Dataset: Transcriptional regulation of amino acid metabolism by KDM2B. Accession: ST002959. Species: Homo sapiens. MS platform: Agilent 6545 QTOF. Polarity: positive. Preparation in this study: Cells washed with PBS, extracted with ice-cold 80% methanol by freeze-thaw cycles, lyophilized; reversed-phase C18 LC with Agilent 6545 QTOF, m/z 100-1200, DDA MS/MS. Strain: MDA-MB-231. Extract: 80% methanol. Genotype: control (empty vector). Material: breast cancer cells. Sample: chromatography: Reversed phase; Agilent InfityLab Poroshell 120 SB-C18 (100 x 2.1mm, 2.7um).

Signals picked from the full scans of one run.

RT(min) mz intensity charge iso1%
2.54 218.138 1.9e7 1 11
2.55 220.081 3.0e6 1 9
2.55 143.081 2.5e6 - -
2.59 198.087 3.4e6 - -
2.59 233.149 1.8e6 1 13
2.62 132.102 7.4e8 1 6
2.64 86.097 8.2e7 1 6
2.64 263.196 6.7e6 1 12
2.64 154.084 4.5e6 1 7
2.76 380.112 7.3e7 1 14
2.76 402.094 1.7e6 1 16
2.79 268.104 8.0e6 1 10
2.79 294.154 6.5e6 - -
2.90 322.106 3.4e6 1 11
2.96 137.046 2.7e7 1 6
2.96 269.087 2.4e7 1 11
2.96 284.099 6.9e6 1 11
2.96 314.145 3.2e6 1 12
2.96 537.169 1.8e6 1 23
2.98 666.133 1.8e6 1 23
3.10 261.144 2.4e6 - -
3.11 194.048 5.6e6 1 7
3.12 362.101 5.4e6 1 14
3.21 203.139 2.1e6 - -
3.38 350.101 2.8e6 1 13
3.50 162.058 2.1e6 - -
3.79 144.048 2.5e6 - -
3.83 247.129 1.9e6 1 11
3.91 166.086 9.1e8 1 9
3.91 120.081 2.2e8 1 8
3.91 331.165 2.1e7 1 18
3.91 103.055 2.1e7 1 9
3.91 131.049 4.8e6 - -
3.91 149.059 4.4e6 1 8
3.91 107.049 3.2e6 1 6
3.91 188.068 3.0e6 1 12
3.91 95.049 2.2e6 1 8
3.91 91.055 1.7e6 - -
3.97 491.145 3.7e6 1 20
4.12 434.123 5.9e6 1 17
4.12 543.176 1.8e6 1 24
4.17 328.139 4.1e6 1 16
4.18 219.133 2.7e6 1 10
4.22 246.144 3.5e6 - -
4.23 232.154 8.6e7 1 12
4.23 281.149 1.8e6 1 15
4.41 237.123 3.8e6 - -
4.42 203.139 8.6e6 1 10
4.49 159.113 1.7e6 - -
4.51 247.101 1.7e6 2 21
4.53 220.117 2.5e8 1 9
4.53 265.175 6.4e6 1 12
4.53 202.107 2.8e6 - -
4.53 242.099 2.7e6 1 11
4.53 233.149 2.7e6 1 11
4.53 246.114 2.6e6 - -
4.55 291.171 3.3e6 - -
4.60 261.144 6.8e6 1 12
4.60 247.128 4.0e6 1 11
4.64 233.059 2.6e6 1 8
4.65 195.123 2.4e6 1 8
4.66 163.976 4.1e6 - -
4.67 247.101 2.6e6 2 21
4.67 493.195 2.2e6 1 23
4.99 253.118 2.5e6 1 13
5.01 152.128 2.3e6 - -
5.01 280.129 2.2e6 1 15
5.13 205.097 1.9e8 1 12
5.13 188.070 6.8e7 1 12
5.13 409.186 1.3e7 1 24
5.13 146.060 3.1e6 1 9
5.13 159.091 2.4e6 - -
5.13 294.144 1.7e6 1 14
5.16 146.117 5.5e6 1 8
5.27 237.123 2.3e6 1 12
5.36 267.133 2.4e6 1 14
5.39 192.068 5.3e6 1 7
5.39 208.064 3.1e6 1 7
5.39 144.065 2.2e6 - -
5.39 237.126 2.0e6 1 12
5.45 295.128 4.6e6 1 15
5.48 135.101 2.5e6 - -
5.51 298.097 3.2e7 1 11
5.53 314.091 1.8e6 1 10
5.57 239.148 1.9e6 1 10
5.57 256.175 1.8e6 1 11
5.58 377.184 2.3e6 1 16
5.62 246.170 3.4e6 1 13
5.65 261.144 1.9e6 - -
5.67 231.170 5.6e6 1 11
5.82 130.159 5.0e6 1 8
5.82 180.102 3.5e6 1 10
5.89 115.075 4.6e7 1 7
5.89 132.102 4.8e6 - -
5.91 97.065 4.3e6 1 6
5.92 247.074 1.9e6 - -
5.94 261.144 2.6e6 - -
5.99 335.105 2.4e6 1 17
5.99 527.179 2.0e6 1 23
5.99 264.093 1.9e6 2 22
6.01 114.091 7.8e6 - -
6.04 180.065 2.0e6 - -
6.27 653.305 2.4e6 2 66
6.30 442.146 2.7e6 1 19
6.31 300.201 2.7e6 1 12
6.34 454.247 9.1e6 2 49
6.41 234.133 9.5e7 1 11
6.41 305.187 5.6e6 1 13
6.41 279.191 4.3e6 1 13
6.41 260.129 4.0e6 1 11
6.41 409.208 1.7e6 1 21
6.48 265.154 4.1e6 1 16
6.58 251.665 1.7e6 1 4
6.68 194.081 6.0e6 1 11
6.68 239.139 2.9e6 1 13
6.69 442.592 1.9e6 3 71
6.80 245.186 2.1e6 1 13
6.86 329.149 3.1e6 1 21
6.90 344.228 7.9e6 1 15
6.90 318.191 1.8e6 1 16
6.93 219.112 1.8e6 - -
6.98 149.117 3.2e6 1 7
7.01 113.096 3.4e6 - -
7.14 301.186 1.8e6 2 28
7.17 159.113 1.7e6 - -
7.20 245.186 1.3e7 1 13
7.44 388.254 1.3e7 1 19
7.57 950.289 4.6e6 1 10
7.57 950.491 4.2e6 1 4
7.57 792.075 3.5e6 1 5
7.57 950.088 3.2e6 1 27
7.57 950.692 2.8e6 1 2
7.57 679.207 2.7e6 - -
7.57 679.065 2.6e6 - -
7.57 791.911 2.5e6 3 119
7.57 678.922 2.1e6 1 7
7.57 792.408 2.0e6 - -
7.57 950.892 1.7e6 - -
7.57 679.353 1.7e6 - -
7.58 196.003 3.9e6 - -
7.65 953.095 3.2e6 1 9
7.65 953.290 3.1e6 1 6
7.65 794.411 3.0e6 1 4
7.65 952.893 2.5e6 1 27
7.65 953.493 2.4e6 1 3
7.65 794.246 2.1e6 3 123
7.65 794.745 2.0e6 - -
7.65 681.067 2.0e6 - -
7.65 681.210 1.9e6 - -
7.65 680.923 1.8e6 1 7
7.72 646.627 6.6e6 - -
7.72 566.050 6.5e6 - -
7.72 646.769 5.9e6 - -
7.72 904.875 5.1e6 - -
7.72 905.076 4.5e6 - -
7.72 904.674 4.3e6 1 20
7.72 646.913 4.2e6 - -
7.72 754.230 4.1e6 - -
7.72 754.063 3.6e6 3 109
7.72 905.276 3.3e6 - -
7.72 1130.837 2.8e6 1 16
7.72 754.564 2.7e6 - -
7.72 565.673 2.6e6 1 9
7.72 646.339 2.6e6 1 25
7.72 1130.592 2.3e6 2 111
7.72 647.056 2.3e6 - -
7.72 1131.341 1.8e6 1 5
7.72 753.896 1.7e6 1 38
7.72 904.474 1.7e6 - -
7.73 565.925 7.2e6 - -
7.73 646.484 5.3e6 1 3
7.73 565.798 5.2e6 2 47
7.73 566.174 4.6e6 - -
7.75 592.932 7.4e6 - -
7.75 677.494 7.2e6 - -
7.75 593.059 7.0e6 - -
7.75 677.636 6.1e6 - -
7.75 677.351 5.8e6 1 5
7.75 592.808 5.5e6 2 53
7.75 593.182 5.1e6 - -
7.75 677.780 4.2e6 - -
7.75 677.924 2.8e6 - -
7.75 592.682 2.3e6 1 10
7.75 677.207 2.2e6 1 26
7.76 948.290 7.6e6 1 4
7.76 948.090 7.4e6 1 9
7.76 790.243 7.0e6 3 73
7.76 790.075 6.1e6 3 106
7.76 947.890 5.7e6 1 25
7.76 948.490 4.7e6 1 3
7.76 948.690 2.7e6 - -
7.76 1184.861 2.7e6 1 19
7.76 789.907 2.4e6 1 55
7.76 947.689 2.3e6 - -
7.76 1184.610 2.2e6 2 115
7.76 1185.362 1.7e6 1 6
7.80 335.106 4.5e7 1 18
7.87 620.036 2.4e6 3 101
7.90 432.280 1.3e7 1 20
7.92 204.136 7.1e6 2 24
7.92 407.265 4.8e6 1 24
7.96 279.170 1.3e7 1 15
8.05 175.090 2.4e6 - -
8.08 394.180 2.9e6 1 21
8.09 279.170 2.8e6 1 18
8.11 88.076 5.8e6 1 5
8.19 111.117 1.4e7 1 10
8.19 129.127 1.9e6 - -
8.30 476.306 8.2e6 1 21
8.41 393.173 8.6e7 1 22
8.47 204.123 3.3e6 1 10
8.61 359.228 1.8e6 - -
8.62 185.165 2.7e6 1 10
8.67 520.333 6.4e6 1 25
8.73 238.107 2.1e6 1 13
8.78 373.244 2.1e6 1 17
8.90 185.165 2.6e6 1 12
8.99 564.359 3.6e6 1 27
9.01 163.133 1.9e7 1 9
9.01 180.159 7.6e6 1 9
9.01 208.190 4.7e6 1 10
9.01 117.091 4.0e6 - -
9.18 109.101 1.4e8 1 9
9.18 127.112 3.1e7 1 10
9.18 145.122 2.6e7 1 10
9.18 162.148 2.7e6 - -
9.18 234.187 2.5e6 1 12
9.18 167.104 2.3e6 1 8
9.21 444.281 4.8e6 1 19
9.23 702.621 2.5e6 1 6
9.23 562.298 2.2e6 - -
9.23 720.376 2.1e6 3 114
9.23 702.369 1.7e6 2 120
9.27 809.079 2.0e6 3 134
9.27 608.384 1.7e6 1 27
9.33 642.188 1.8e6 1 35
9.34 199.180 3.2e6 1 10
9.49 702.696 2.9e6 3 115
9.52 309.126 1.8e7 1 17
9.54 611.273 1.8e6 2 59
9.57 163.132 6.3e6 1 9
9.57 208.190 2.1e6 1 9
9.58 353.116 2.3e7 1 18
9.66 199.180 1.7e7 1 12
9.67 254.102 1.7e6 1 14
9.73 479.285 2.1e6 1 27
9.79 191.128 2.7e6 1 10
9.85 335.106 2.7e6 1 18
9.89 292.201 2.0e6 1 16
9.89 337.259 1.8e6 1 19
9.90 572.313 3.2e6 1 25
9.95 206.139 1.9e6 1 10
10.01 199.180 7.3e6 1 12
10.02 355.063 2.3e7 1 21
10.16 456.126 3.1e7 1 22
10.33 169.133 5.2e6 - -
10.50 771.435 3.2e6 2 88
10.77 216.159 1.8e6 1 14
10.81 367.131 2.6e6 1 17
10.94 456.126 3.9e7 1 22
10.98 236.073 1.9e6 1 12
10.98 219.047 1.7e6 1 13
11.09 367.131 5.9e6 1 18
11.16 213.196 3.8e6 1 12
11.39 679.437 1.3e7 1 40
11.39 340.221 6.1e6 2 40
11.45 161.153 3.2e6 1 10
11.45 143.143 2.5e6 1 11
11.46 223.144 2.4e6 1 13
11.47 214.089 1.8e6 1 11
11.76 133.101 3.7e6 1 11
11.82 300.277 6.3e6 2 38
11.90 230.175 9.6e6 1 14
11.90 212.164 4.8e6 1 12
11.90 275.233 3.8e6 1 16
11.96 482.236 2.3e6 1 28
12.00 295.164 1.9e6 1 16
12.02 246.242 1.9e6 1 16
12.05 163.112 1.8e7 1 12
12.05 227.211 3.1e6 1 15
12.18 227.212 4.7e6 1 13
12.19 241.227 3.0e6 1 14
12.23 216.196 4.8e6 1 15
12.24 191.164 1.9e6 - -
12.30 223.096 5.1e6 1 14
12.30 177.054 4.5e6 1 10
12.30 268.154 2.2e6 1 14
12.32 251.127 3.0e6 1 15
12.46 240.159 1.8e6 - -
12.51 232.190 2.3e6 1 13
12.52 241.227 1.3e7 1 16
12.56 270.169 1.8e6 1 16
12.56 235.132 1.8e6 - -
12.59 307.096 2.0e6 1 21
12.66 268.154 4.4e6 1 14
12.68 837.529 1.3e7 1 47
12.68 419.270 8.6e6 2 50
12.76 272.185 1.7e6 1 16
12.80 158.154 5.7e7 1 10
12.84 179.106 3.6e6 - -
12.89 244.190 1.3e8 1 14
12.89 226.180 5.6e7 1 14
12.89 289.248 2.7e7 1 16
12.89 258.206 7.2e6 1 14
12.89 266.172 3.3e6 1 15
12.89 198.185 3.2e6 - -
12.89 487.373 2.4e6 1 28
12.89 240.195 1.8e6 - -
12.93 412.261 1.7e6 2 47
12.95 419.270 1.4e8 2 47
12.95 837.530 7.1e7 1 47
12.95 430.260 2.8e6 2 47
12.95 441.798 2.7e6 2 47
13.05 241.227 3.0e6 1 15
13.06 228.196 9.1e6 1 14
13.09 225.148 2.4e6 - -
13.09 279.092 1.8e6 1 19
13.16 451.327 1.5e7 1 25
13.18 393.285 3.0e8 1 22
13.18 376.259 1.7e8 1 22
13.18 421.318 7.7e7 1 25
13.18 768.538 4.1e7 1 48
13.18 408.285 8.1e6 1 27
13.18 751.508 7.1e6 1 50
13.18 449.347 6.6e6 1 28
13.18 796.567 4.1e6 1 55
13.18 398.240 3.3e6 1 22
13.18 419.301 2.4e6 1 22
13.18 463.327 2.3e6 1 27
13.18 1143.790 1.9e6 1 70
13.18 477.378 1.8e6 1 27
13.46 211.180 2.3e6 1 13
13.62 411.272 2.5e6 2 51
13.66 311.185 1.2e7 1 19
13.66 356.242 2.4e6 1 20
13.74 211.180 3.5e6 1 12
13.75 274.274 1.0e7 1 18
13.75 258.206 1.9e6 1 14
13.78 463.296 1.7e6 2 49
13.80 528.666 2.3e6 3 96
13.81 191.143 1.9e6 1 13
13.82 295.189 3.7e6 1 17
13.82 255.242 2.2e6 1 13
13.82 334.222 1.7e6 1 16
13.92 195.101 1.2e7 1 12
13.92 167.070 2.0e6 1 9
13.93 241.227 3.4e6 1 15
13.94 230.247 3.8e6 1 14
13.96 290.268 2.8e6 1 18
14.03 294.227 2.4e6 1 16
14.10 288.289 2.0e6 1 17
14.12 305.221 2.5e6 1 19
14.12 332.148 1.8e6 1 18
14.15 230.247 1.6e7 1 16
14.15 262.200 1.7e6 1 13
14.17 172.169 2.2e6 1 10
14.20 269.258 2.4e6 - -
14.20 283.274 2.4e6 1 19
14.22 258.206 1.3e7 1 16
14.22 303.263 1.8e6 1 19
14.23 407.111 2.2e6 1 22
14.26 432.237 1.7e7 1 26
14.26 460.268 7.5e6 1 27
14.26 415.210 6.1e6 1 25
14.42 269.258 2.3e6 1 16
14.44 293.174 2.5e6 1 18
14.50 272.222 3.0e6 1 17
14.52 291.100 2.1e6 1 20
14.56 304.299 5.3e6 1 21
14.67 228.196 1.4e7 1 14
14.67 242.211 5.5e6 - -
14.67 319.294 2.2e6 1 19
14.95 349.106 1.9e6 1 22
14.99 343.295 7.6e6 1 20
15.00 277.179 1.7e6 1 20
15.03 327.077 4.9e6 1 18
15.07 332.331 2.2e6 1 24
15.11 296.222 5.4e7 1 19
15.11 107.049 4.7e6 1 8
15.11 324.253 2.7e6 1 20
15.17 235.169 9.9e6 1 18
15.19 427.118 5.3e7 1 29
15.28 279.206 9.2e7 1 18
15.28 219.174 9.9e6 1 17
15.28 332.331 7.0e6 1 24
15.28 324.264 6.2e6 1 20
15.28 557.405 1.8e6 1 34
15.29 258.279 5.0e7 1 17
15.31 277.179 5.4e6 - -
15.32 249.185 1.0e7 1 20
15.53 332.331 1.2e7 1 24
15.53 425.138 4.6e6 1 28
15.56 228.195 5.0e6 1 14
15.61 279.159 1.5e7 1 17
15.61 324.216 2.1e6 1 15
15.62 181.049 2.0e6 1 10
15.62 163.039 1.7e6 - -
15.64 313.143 1.4e7 1 20
15.64 358.200 2.6e6 1 25
15.64 91.055 1.8e6 1 8
